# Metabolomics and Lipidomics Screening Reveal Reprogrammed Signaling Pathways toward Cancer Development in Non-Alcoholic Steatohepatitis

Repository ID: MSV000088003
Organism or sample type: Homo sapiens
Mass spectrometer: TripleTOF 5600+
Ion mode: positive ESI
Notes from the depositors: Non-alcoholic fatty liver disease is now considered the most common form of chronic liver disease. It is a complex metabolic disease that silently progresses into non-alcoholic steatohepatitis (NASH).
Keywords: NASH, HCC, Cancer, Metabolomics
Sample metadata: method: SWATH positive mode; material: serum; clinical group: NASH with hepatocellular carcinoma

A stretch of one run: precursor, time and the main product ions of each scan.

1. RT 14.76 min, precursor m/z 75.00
33-100%: [59.0484]
8-33%: [61.0298 / 69.0431 / 72.0421]
0-8%: [51.0199 / 53.0020 / 53.0372 / 56.0456 / 58.0277 / 58.0641 / 60.0514 / 60.0798 / 70.0649 / 73.0640]

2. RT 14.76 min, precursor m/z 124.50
33-100%: [58.0636 / 59.0474 / 65.0375 / 72.0803 / 73.0622 / 93.0504 / 118.0848 / 121.0284]
8-33%: [59.0723 / 77.0364 / 78.0322 / 79.0521 / 84.9592 / 91.0536 / 103.0525 / 107.0749 / 108.0760 / 122.0954]

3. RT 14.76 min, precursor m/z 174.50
33-100%: [149.0242 / 158.1547]
8-33%: [81.0704 / 91.0561 / 102.0927 / 107.0798 / 112.8950 / 125.9815 / 133.0640 / 135.0423 / 156.0795 / 157.0840 / 158.0985 / 159.0725 / 162.1133 / 163.0403 / 170.0950 / 171.1450]

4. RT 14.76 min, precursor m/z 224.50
33-100%: [149.0226 / 205.1592 / 209.1183]
8-33%: [81.0686 / 95.0844 / 109.0991 / 153.0529 / 158.0267 / 159.0670 / 160.0882 / 161.0995 / 165.0578 / 177.0512 / 183.1012 / 206.1613 / 209.1532 / 217.1056 / 220.1778]

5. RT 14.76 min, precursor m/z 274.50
33-100%: [149.0230 / 209.1168]
8-33%: [139.0374 / 153.0531 / 210.1216 / 251.1268 / 254.2489 / 256.2993]
0-8%: [57.0689 / 121.0267 / 133.0995 / 135.0423 / 150.0253 / 205.0862 / 224.2363 / 252.1282 / 255.2579 / 270.2789]

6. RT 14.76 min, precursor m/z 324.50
33-100%: [277.2145 / 279.2291]
8-33%: [81.0680 / 121.0988 / 135.1131 / 261.2227 / 275.2050 / 278.2194 / 280.2318 / 295.2229 / 297.2420 / 307.0927 / 312.3236 / 314.3377 / 320.2952]
0-8%: [147.1147 / 159.1164 / 293.2051]

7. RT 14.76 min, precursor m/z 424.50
33-100%: [105.0697 / 121.0647 / 387.1800 / 409.1618]
8-33%: [106.0749 / 129.0535 / 147.0681 / 267.1234 / 388.1877 / 410.1695 / 411.1757 / 412.2076]
0-8%: [221.0814 / 295.0978 / 297.1038 / 369.1808 / 379.2926 / 422.2641]

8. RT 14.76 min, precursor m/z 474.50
33-100%: [147.0675 / 341.0188 / 429.0863 / 445.1224]
8-33%: [207.0327 / 221.0863 / 271.2420 / 342.0183 / 343.0150 / 369.1236 / 430.0912 / 446.1206 / 447.1266 / 455.2384 / 457.1961 / 459.1796 / 469.2314 / 470.2760]

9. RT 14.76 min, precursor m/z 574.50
33-100%: [180.0973 / 303.1663 / 558.4138 / 559.3071]
8-33%: [304.1700 / 343.1619 / 468.2512 / 541.3856 / 546.1893 / 551.2847 / 557.3033 / 559.2061 / 560.2016 / 563.3569 / 568.2756 / 569.3015 / 570.3842 / 571.2536]

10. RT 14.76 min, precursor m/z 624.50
33-100%: [355.0692 / 601.3014 / 602.1591 / 610.1859 / 611.1863 / 612.1909 / 613.2998 / 615.3198]
8-33%: [329.1228 / 341.1265 / 356.0741 / 601.1707 / 603.1508 / 603.3157 / 606.2950 / 607.3754 / 613.1809 / 617.2676]

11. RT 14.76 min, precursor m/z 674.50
33-100%: [254.2448 / 255.2510 / 272.2599 / 409.1666 / 429.0867 / 442.2906 / 651.2608 / 651.3589 / 653.3549 / 657.1971 / 657.3221 / 658.4191 / 659.4031 / 665.3250 / 668.3552 / 669.2363 / 670.3346 / 671.2575]

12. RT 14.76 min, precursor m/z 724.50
33-100%: [701.1853 / 702.3334 / 703.2061 / 703.3593 / 717.3351]
8-33%: [184.0746 / 409.1656 / 416.2090 / 425.1410 / 702.2247 / 706.4039 / 707.3290 / 707.4186 / 717.2222 / 719.3522 / 720.3857 / 721.3486 / 722.4540]

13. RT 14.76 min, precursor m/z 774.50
33-100%: [120.0788 / 381.1726 / 409.1624 / 416.2112 / 425.1378 / 753.4596 / 756.5401 / 758.2220 / 758.3982 / 759.2145 / 761.3953 / 762.4941 / 763.4179 / 765.3651 / 766.4941 / 767.3900 / 769.4682 / 771.4396]

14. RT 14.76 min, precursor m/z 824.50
33-100%: [425.1331]
8-33%: [120.0780 / 136.0734 / 416.2154 / 426.1387 / 702.3396 / 803.0840 / 804.3013 / 805.3983 / 807.4182 / 810.4800 / 811.3053 / 813.4317 / 814.5273 / 816.4631 / 817.3884 / 819.2670 / 821.4290]

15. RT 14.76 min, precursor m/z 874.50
33-100%: [86.0968 / 120.0805 / 136.0755 / 147.0752 / 248.1255 / 398.2030 / 416.2144 / 556.2745 / 684.3298 / 702.3429 / 703.3380 / 850.7736 / 852.5245 / 869.5773]
8-33%: [72.0814 / 129.1029 / 853.0573 / 858.5582]

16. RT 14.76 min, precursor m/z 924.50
33-100%: [120.0788 / 136.0739 / 248.1219 / 398.1957 / 416.2122 / 702.3422 / 922.5218]
8-33%: [86.0949 / 288.1529 / 417.2158 / 703.3411 / 815.4134 / 909.4395 / 911.4081 / 912.4648 / 917.7803 / 917.9860 / 919.4866]

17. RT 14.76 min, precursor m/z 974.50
33-100%: [120.0796 / 136.0743 / 416.2126 / 702.3406 / 971.0012]
8-33%: [147.0764 / 248.1222 / 270.1430 / 288.1539 / 398.1995 / 417.2165 / 645.3165 / 684.3243 / 703.3462 / 815.4116 / 965.5593 / 968.5052 / 971.1842]

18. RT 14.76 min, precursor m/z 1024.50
33-100%: [416.2130 / 702.3333]
8-33%: [120.0782 / 136.0746 / 147.0745 / 248.1240 / 288.1542 / 398.2013 / 417.2161 / 556.2706 / 684.3257 / 703.3393 / 815.4193 / 1009.5709 / 1014.5123 / 1018.2111 / 1022.0167 / 1022.8825]

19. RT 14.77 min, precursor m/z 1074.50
33-100%: [288.1549 / 416.2148 / 702.3397]
8-33%: [120.0798 / 136.0747 / 147.0753 / 248.1239 / 270.1438 / 398.2065 / 417.2167 / 556.2747 / 645.3162 / 684.3359 / 703.3432 / 815.4233 / 944.4711 / 1062.5457]

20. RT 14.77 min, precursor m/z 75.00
33-100%: [59.0492]
8-33%: [53.0014 / 61.0363 / 69.0458 / 70.0645]
0-8%: [55.0524 / 56.0495 / 60.0515 / 60.0807 / 72.0452 / 72.0783]

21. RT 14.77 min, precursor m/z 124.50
33-100%: [58.0642 / 59.0481 / 65.0387 / 118.0857]
8-33%: [59.0730 / 67.0520 / 72.0816 / 73.0643 / 77.0371 / 84.9594 / 91.0531 / 107.0660 / 114.0897 / 115.0557 / 119.0877 / 121.0283 / 121.0658 / 122.0981]

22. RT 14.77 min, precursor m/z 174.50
33-100%: [149.0242 / 158.1553]
8-33%: [73.0665 / 105.0693 / 107.0535 / 119.0852 / 121.0330 / 121.1011 / 129.0750 / 131.0852 / 133.0662 / 135.0443 / 150.0279 / 151.1150 / 153.0670 / 163.0419 / 163.1301 / 170.0992]

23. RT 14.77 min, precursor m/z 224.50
33-100%: [149.0229 / 205.1595 / 209.1157]
8-33%: [67.0540 / 95.0838 / 121.0270 / 135.0456 / 139.0394 / 145.1012 / 150.0270 / 153.0526 / 159.0626 / 165.0493 / 177.0535 / 189.1676 / 203.1422 / 206.1595 / 220.1813]

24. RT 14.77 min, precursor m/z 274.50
33-100%: [149.0232 / 209.1171]
8-33%: [150.0260 / 153.0548 / 210.1191 / 251.1269 / 252.1294 / 254.2477]
0-8%: [57.0702 / 81.0707 / 121.0285 / 135.0445 / 139.0388 / 201.0483 / 205.0844 / 241.1799 / 255.2489 / 256.2980]

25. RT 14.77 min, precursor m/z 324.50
33-100%: [277.2142 / 279.2305 / 314.3386]
8-33%: [81.0679 / 95.0849 / 112.8954 / 133.0984 / 135.1143 / 147.1149 / 261.2163 / 278.2163 / 280.2355 / 295.2274 / 297.2450 / 311.2087 / 312.3270 / 318.2839 / 320.2946]

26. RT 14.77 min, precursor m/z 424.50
33-100%: [105.0685 / 121.0633 / 387.1770 / 409.1591]
8-33%: [147.0636 / 267.1175 / 388.1814 / 401.1534 / 407.2144 / 410.1628 / 411.2624 / 412.3077 / 419.2181]
0-8%: [129.0526 / 207.0341 / 403.2325 / 404.2096 / 405.2047]

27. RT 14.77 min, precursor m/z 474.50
33-100%: [147.0667 / 271.2444 / 341.0167 / 429.0907 / 445.1171 / 446.1157 / 447.1188 / 453.2021 / 455.2368 / 461.1933 / 467.2715]
8-33%: [281.2487 / 321.2410 / 451.2162 / 463.2810 / 469.2344 / 469.2912 / 471.2856]

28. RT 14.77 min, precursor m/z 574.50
33-100%: [180.1025 / 303.1707 / 468.2515 / 557.3035 / 558.4173 / 571.3113]
8-33%: [445.1889 / 464.2746 / 541.3865 / 546.1934 / 551.2795 / 552.3461 / 555.2977 / 559.2141 / 560.2200 / 566.3648 / 568.3452 / 569.2111]

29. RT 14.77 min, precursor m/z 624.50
33-100%: [355.0676 / 602.1515 / 610.1855 / 611.1870 / 612.1791 / 613.2991]
8-33%: [299.1402 / 341.1306 / 356.0675 / 397.0898 / 425.3184 / 601.1685 / 606.2865 / 611.2567 / 613.1949 / 615.3216 / 616.3250 / 620.3726]

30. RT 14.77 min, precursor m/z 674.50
33-100%: [254.2469 / 272.2589 / 341.0176 / 409.1651 / 425.1393 / 426.1368 / 429.0907 / 651.3356 / 653.2816 / 655.3679 / 657.2973 / 657.3470 / 659.2808 / 660.2579 / 661.2916 / 665.3328 / 667.3309 / 671.3299]

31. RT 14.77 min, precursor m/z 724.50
33-100%: [409.1634 / 425.1334 / 701.1929 / 702.1938 / 702.3416 / 710.4208 / 711.3788 / 713.3706 / 717.3413 / 719.3638]
8-33%: [426.1312 / 700.4237 / 703.1993 / 705.4279 / 707.4660 / 708.4230 / 712.4839 / 715.3126]

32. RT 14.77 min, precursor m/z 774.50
33-100%: [120.0792 / 136.0723 / 409.1608 / 416.2166 / 425.1331 / 440.2009 / 703.3301 / 757.3889 / 758.2097 / 759.2191 / 763.3669 / 769.4653]
8-33%: [398.2063 / 417.1976 / 740.3519 / 756.3463 / 765.2109 / 771.3247]

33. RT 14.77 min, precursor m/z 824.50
33-100%: [120.0792 / 416.2108 / 425.1344]
8-33%: [136.0744 / 248.1227 / 398.1958 / 417.2221 / 426.1362 / 427.1318 / 702.3370 / 802.4459 / 804.4623 / 806.5811 / 810.4425 / 811.2959 / 815.4206 / 816.4113 / 817.9593]

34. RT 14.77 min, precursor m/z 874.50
33-100%: [120.0811 / 136.0762 / 248.1224 / 416.2127 / 684.3281 / 702.3379 / 703.3464 / 856.4476 / 856.5535]
8-33%: [86.0965 / 147.0783 / 556.2704 / 610.3267 / 851.4674 / 863.5540 / 870.4283 / 871.9930 / 872.6604]

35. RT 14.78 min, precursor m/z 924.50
33-100%: [120.0789 / 136.0747 / 416.2131 / 702.3403 / 921.5148]
8-33%: [147.0752 / 248.1236 / 288.1499 / 398.2007 / 556.2700 / 684.3155 / 909.4460 / 910.7641 / 912.5335 / 920.1398 / 922.0579 / 922.1492 / 922.5063]

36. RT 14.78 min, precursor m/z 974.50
33-100%: [120.0810 / 136.0757 / 248.1242 / 416.2147 / 702.3397 / 966.5413]
8-33%: [147.0771 / 288.1561 / 398.2011 / 417.2126 / 556.2769 / 684.3371 / 961.5960 / 966.3762 / 968.2037 / 968.7113 / 971.0105 / 972.3821]

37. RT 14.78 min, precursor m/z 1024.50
33-100%: [416.2129 / 702.3361]
8-33%: [120.0780 / 136.0741 / 147.0746 / 248.1210 / 270.1454 / 288.1550 / 398.2007 / 417.2126 / 556.2669 / 574.2800 / 645.3110 / 684.3259 / 703.3399 / 815.4197 / 1003.5856 / 1020.5014]

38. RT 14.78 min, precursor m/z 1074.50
33-100%: [288.1562 / 416.2148 / 702.3366]
8-33%: [120.0817 / 136.0758 / 147.0780 / 248.1207 / 270.1445 / 398.2039 / 417.2137 / 544.2686 / 556.2659 / 645.3209 / 703.3284 / 815.4243 / 944.4886 / 1044.5425 / 1064.5714]

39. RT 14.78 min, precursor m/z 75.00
33-100%: [59.0478]
8-33%: [53.0000 / 69.0438 / 72.0802]
0-8%: [50.0135 / 51.0205 / 53.0367 / 55.0535 / 56.0488 / 58.0645 / 60.0798 / 61.0261 / 67.0504 / 70.0454 / 70.0618 / 73.0017 / 73.0621]

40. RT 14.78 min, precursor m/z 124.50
33-100%: [58.0658 / 59.0494 / 65.0388 / 73.0662 / 118.0873]
8-33%: [55.0550 / 59.0730 / 70.0662 / 72.0809 / 77.0382 / 91.0547 / 93.0602 / 103.0548 / 106.0654 / 107.0716 / 114.0922 / 121.0281 / 122.0588]

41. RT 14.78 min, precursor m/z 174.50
33-100%: [149.0234]
8-33%: [65.0389 / 91.0548 / 105.0692 / 107.0527 / 112.8981 / 121.0294 / 123.1160 / 132.0771 / 133.0682 / 135.0436 / 135.0986 / 150.0259 / 158.1557 / 161.0959]
0-8%: [73.0653 / 95.0855 / 143.0760]

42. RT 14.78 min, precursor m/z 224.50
33-100%: [149.0233 / 177.0563 / 209.1158]
8-33%: [93.0706 / 95.0855 / 121.0270 / 135.0426 / 159.0649 / 161.0963 / 205.1576 / 208.1676]
0-8%: [91.0541 / 153.0531 / 165.0569 / 175.1524 / 179.0888 / 206.1617 / 217.1068]

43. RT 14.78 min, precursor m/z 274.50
33-100%: [149.0214 / 209.1155]
8-33%: [139.0366 / 153.0526 / 210.1197 / 251.1263 / 254.2476 / 256.2976]
0-8%: [57.0690 / 81.0688 / 121.0268 / 133.0990 / 135.0422 / 150.0260 / 205.0840 / 211.1178 / 252.1273 / 255.2513]

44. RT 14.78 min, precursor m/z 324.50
33-100%: [277.2177 / 279.2307 / 314.3433]
8-33%: [121.1012 / 131.0852 / 135.1181 / 261.2206 / 275.2014 / 278.2193 / 280.2329 / 285.2024 / 293.2148 / 295.2302 / 297.2422 / 309.2156 / 311.2238 / 312.3316 / 320.2933]

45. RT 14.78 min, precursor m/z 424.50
33-100%: [105.0703 / 121.0644 / 387.1822 / 409.1645]
8-33%: [147.0663 / 267.1256 / 388.1882 / 410.1642 / 411.1841]
0-8%: [112.8970 / 129.0554 / 395.2709 / 404.2035 / 405.3075 / 407.1764 / 411.2793 / 412.2148 / 416.3157]

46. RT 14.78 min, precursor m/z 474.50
33-100%: [271.2445 / 341.0123 / 343.0115 / 429.0837 / 431.0889 / 445.1178 / 446.1180 / 453.2878 / 455.2285 / 471.2079]
8-33%: [147.0646 / 342.0152 / 447.1091 / 453.1628 / 459.1636 / 462.1592 / 462.3183 / 463.2419]

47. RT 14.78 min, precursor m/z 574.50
33-100%: [180.1035 / 303.1724 / 468.2554 / 557.2960 / 569.2853 / 572.4045]
8-33%: [304.1765 / 351.2864 / 546.1937 / 550.3909 / 551.3069 / 561.2772 / 562.2457 / 563.3304 / 565.2485 / 567.2746 / 571.3377 / 572.2531]

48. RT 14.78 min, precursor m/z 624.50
33-100%: [355.0683 / 610.1822 / 611.1882 / 615.3172]
8-33%: [221.0838 / 329.1249 / 341.1209 / 356.0688 / 601.1693 / 601.2988 / 602.1569 / 603.3155 / 605.3249 / 612.1855 / 613.1997 / 613.3043 / 616.3193 / 621.3012]

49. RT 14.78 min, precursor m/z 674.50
33-100%: [254.2438 / 272.2555 / 341.0183 / 409.1655 / 425.1401 / 429.0909 / 652.2459 / 653.2621 / 653.3503 / 655.2811 / 657.3200 / 658.4363 / 659.4456 / 660.3236 / 660.4069 / 661.3617 / 663.2358 / 668.4523]

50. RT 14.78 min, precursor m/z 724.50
33-100%: [409.1560 / 425.1312 / 708.4075 / 711.3983 / 714.3436]
8-33%: [426.1345 / 701.1722 / 701.3331 / 702.3343 / 703.2160 / 704.3971 / 705.3456 / 709.4642 / 710.3747 / 716.2172 / 716.3891 / 719.3727 / 721.3983]

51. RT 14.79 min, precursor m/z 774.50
33-100%: [120.0799 / 136.0737 / 201.1192 / 248.1224 / 387.1750 / 409.1603 / 425.1325 / 750.3581 / 754.4539 / 758.2177 / 759.2478 / 759.3540 / 760.2211 / 765.3515 / 769.3939 / 769.4641 / 770.4745 / 772.4367]

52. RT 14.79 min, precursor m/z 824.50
33-100%: [425.1374]
8-33%: [120.0810 / 136.0782 / 416.2148 / 426.1417 / 427.1358 / 702.3344 / 796.3923 / 808.4833 / 812.5183 / 815.4365 / 820.3008]
0-8%: [86.0966 / 398.1998 / 813.3385 / 814.3237 / 814.5878 / 819.2713]

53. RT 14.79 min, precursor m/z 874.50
33-100%: [120.0813 / 136.0754 / 248.1230 / 416.2144 / 702.3292]
8-33%: [86.0967 / 130.0506 / 147.0760 / 270.1425 / 398.1980 / 399.1984 / 417.2146 / 684.3321 / 685.3731 / 853.4045 / 856.5593 / 869.5024 / 870.9723]

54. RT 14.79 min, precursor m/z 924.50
33-100%: [120.0802 / 136.0748 / 248.1227 / 398.1995 / 416.2131 / 702.3450 / 921.5151 / 922.4943]
8-33%: [147.0750 / 288.1524 / 417.2177 / 684.3395 / 815.4408 / 909.4600 / 915.3210 / 915.6210 / 917.9868 / 920.3509]

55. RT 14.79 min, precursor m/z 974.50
33-100%: [120.0793 / 136.0744 / 248.1234 / 416.2141 / 702.3427]
8-33%: [147.0753 / 270.1429 / 288.1529 / 398.2029 / 417.2173 / 556.2739 / 684.3409 / 815.4130 / 965.5195 / 968.5326 / 968.9529 / 969.1151 / 970.3999]

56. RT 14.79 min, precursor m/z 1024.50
33-100%: [416.2137 / 702.3392 / 703.3400]
8-33%: [120.0790 / 136.0747 / 147.0756 / 248.1242 / 288.1551 / 398.2015 / 417.2145 / 556.2739 / 574.2822 / 645.3215 / 684.3160 / 815.4193 / 1018.3010 / 1020.5526 / 1021.8900]

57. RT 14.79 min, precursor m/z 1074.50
33-100%: [416.2173 / 702.3488]
8-33%: [120.0824 / 136.0775 / 147.0777 / 248.1261 / 270.1439 / 288.1571 / 398.2061 / 417.2203 / 556.2733 / 684.3337 / 703.3362 / 815.4310 / 816.4440 / 944.4594 / 1053.5654]

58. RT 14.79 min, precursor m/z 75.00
33-100%: [59.0479]
8-33%: [53.0020 / 53.0383 / 60.0509 / 61.0284 / 69.0440 / 72.0832]
0-8%: [54.0018 / 54.0428 / 55.0537 / 55.9335 / 57.0299 / 58.0304 / 60.0798 / 61.0381 / 65.0369 / 70.0648 / 72.0468]

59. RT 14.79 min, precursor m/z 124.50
33-100%: [58.0657 / 59.0497 / 65.0395 / 72.0809 / 118.0870 / 121.0293]
8-33%: [56.0503 / 59.0746 / 67.0537 / 71.0506 / 73.0662 / 77.0394 / 81.0710 / 91.0557 / 93.0573 / 106.0674 / 114.0938 / 119.0880]

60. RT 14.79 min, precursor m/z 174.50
33-100%: [149.0232]
8-33%: [65.0373 / 117.0609 / 121.0277 / 135.0451 / 150.0247 / 158.1541 / 163.0404 / 170.0959]
0-8%: [73.0662 / 77.0369 / 93.0340 / 105.0691 / 135.1087 / 141.0679 / 145.0565 / 153.1327 / 162.1093]

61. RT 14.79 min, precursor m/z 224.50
33-100%: [149.0229 / 209.1164]
8-33%: [121.0265 / 150.0246 / 159.0656 / 161.0975 / 177.0538 / 193.1578 / 205.1577 / 219.1710]
0-8%: [95.0844 / 133.0984 / 135.0433 / 153.0575 / 165.0532 / 207.1681 / 217.1013 / 220.1854]

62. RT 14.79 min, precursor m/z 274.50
33-100%: [149.0214 / 209.1161]
8-33%: [135.0427 / 139.0373 / 150.0255 / 153.0532 / 210.1196 / 251.1245 / 254.2461]
0-8%: [57.0681 / 81.0683 / 119.0825 / 121.0261 / 133.0987 / 201.0450 / 205.0862 / 250.1619 / 256.3000]

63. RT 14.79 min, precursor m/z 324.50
33-100%: [277.2153 / 279.2319 / 314.3391 / 320.2938]
8-33%: [85.0289 / 95.0845 / 199.1563 / 259.2076 / 261.2210 / 275.1993 / 278.2242 / 280.2364 / 285.2057 / 293.2090 / 295.2256 / 297.2417 / 311.2275 / 312.3283]

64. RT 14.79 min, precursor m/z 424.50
33-100%: [105.0680 / 387.1774 / 409.1593 / 410.1624]
8-33%: [121.0636 / 147.0629 / 267.1208 / 388.1814 / 405.1973 / 408.2222 / 411.2132]
0-8%: [265.1554 / 407.2163 / 411.1655 / 414.1740 / 415.2439 / 416.2211 / 416.3093]

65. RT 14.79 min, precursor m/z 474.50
33-100%: [147.0659 / 341.0158 / 429.0839 / 445.1198 / 446.1115 / 470.2766]
8-33%: [221.0862 / 271.2438 / 430.0888 / 447.1250 / 451.2240 / 453.1900 / 455.2550 / 457.2733 / 459.1809 / 461.3063 / 467.1883 / 469.2115]

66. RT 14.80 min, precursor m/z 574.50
33-100%: [180.1037 / 303.1726 / 468.2483 / 558.4030 / 563.3646 / 569.2963]
8-33%: [304.1735 / 323.2613 / 528.1754 / 546.1979 / 551.3254 / 559.2191 / 559.3080 / 559.4000 / 561.1954 / 565.3472 / 567.2665 / 571.2950]

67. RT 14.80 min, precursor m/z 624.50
33-100%: [355.0676 / 602.1525 / 610.1825 / 611.1774 / 612.1878 / 613.3083 / 615.3042]
8-33%: [221.0844 / 329.1260 / 341.1248 / 356.0694 / 397.0907 / 601.1786 / 601.3117 / 602.3125 / 611.2324 / 614.2856 / 617.2720]

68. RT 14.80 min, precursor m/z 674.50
33-100%: [254.2463 / 272.2560 / 409.1638 / 429.0880 / 651.2079 / 652.3575 / 653.2841 / 654.3842 / 656.3472 / 657.3405 / 658.4398 / 659.2820 / 660.3206 / 662.3964 / 663.3242 / 665.3418 / 666.3636 / 669.2356]

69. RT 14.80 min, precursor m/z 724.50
33-100%: [409.1597 / 425.1357 / 701.1968 / 703.5665]
8-33%: [351.1883 / 426.1384 / 701.4080 / 703.3476 / 705.4238 / 707.4189 / 709.4217 / 714.3843 / 717.2125 / 717.3716 / 719.3857 / 721.3532 / 721.3837 / 722.4364]

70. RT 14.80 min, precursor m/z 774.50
33-100%: [120.0798 / 136.0755 / 409.1613 / 416.2134 / 425.1373 / 751.5089 / 756.5596 / 758.2094 / 761.2057 / 763.3982 / 764.4248 / 768.4962 / 769.4725 / 770.4798 / 771.3993]
8-33%: [753.4082 / 754.4689 / 767.3173]

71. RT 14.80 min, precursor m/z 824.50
33-100%: [425.1369]
8-33%: [120.0811 / 136.0742 / 416.2092 / 426.1416 / 427.1357 / 796.4836 / 812.5266 / 816.5192 / 818.4515 / 820.5303]
0-8%: [398.2129 / 804.5048 / 805.8683 / 810.4933 / 813.4664 / 815.4127 / 816.4156]

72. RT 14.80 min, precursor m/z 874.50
33-100%: [120.0806 / 136.0752 / 248.1230 / 398.1926 / 416.2132 / 702.3403 / 863.5544]
8-33%: [86.0967 / 147.0763 / 417.2205 / 684.3321 / 815.4127 / 856.4670 / 856.5613 / 857.5660 / 860.5889 / 867.4929 / 870.3755]

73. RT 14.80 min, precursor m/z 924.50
33-100%: [120.0783 / 136.0741 / 248.1204 / 416.2121 / 417.2128 / 702.3324 / 921.4974]
8-33%: [147.0740 / 270.1423 / 398.1934 / 556.2698 / 574.2805 / 684.3154 / 703.3443 / 815.4245 / 900.6035 / 919.9996 / 922.1561]

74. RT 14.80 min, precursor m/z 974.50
33-100%: [120.0781 / 136.0741 / 248.1237 / 416.2125 / 702.3394]
8-33%: [147.0756 / 270.1418 / 288.1518 / 398.1979 / 417.2135 / 815.4245 / 965.5493 / 967.5100 / 970.0259 / 970.3634 / 970.6424 / 971.0590 / 972.3594]
